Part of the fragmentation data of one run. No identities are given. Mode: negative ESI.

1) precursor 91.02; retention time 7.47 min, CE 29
m/z 89.84: 11
m/z 90.74: 100

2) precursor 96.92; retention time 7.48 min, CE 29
m/z 52.68: 3
m/z 96.72: 100

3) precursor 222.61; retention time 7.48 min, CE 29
m/z 78.70: 1
m/z 88.95: 1
m/z 94.71: 2
m/z 146.58: 2
m/z 156.72: 1
m/z 159.97: 7
m/z 161.09: 4
m/z 178.74: 100
m/z 180.65: 5
m/z 192.85: 1
m/z 200.03: 8
m/z 201.82: 2
m/z 204.05: 6
m/z 205.04: 10
m/z 207.52: 2
m/z 209.04: 26
m/z 209.82: 4
m/z 217.85: 3

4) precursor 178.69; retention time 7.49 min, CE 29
m/z 86.81: 1
m/z 88.93: 2
m/z 116.80: 2
m/z 118.87: 3
m/z 130.94: 4
m/z 134.69: 100
m/z 136.74: 2
m/z 142.77: 5
m/z 149.97: 2
m/z 151.03: 3
m/z 158.89: 1
m/z 160.76: 21

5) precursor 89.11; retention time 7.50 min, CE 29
m/z 58.90: 100

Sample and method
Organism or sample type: Nicotiana tabacum
Strain: White Burley
Material: leaf
Method: LC-MS negative ion mode, Thermo LTQ
Project: M-CMV infected Nicotiana tabacum
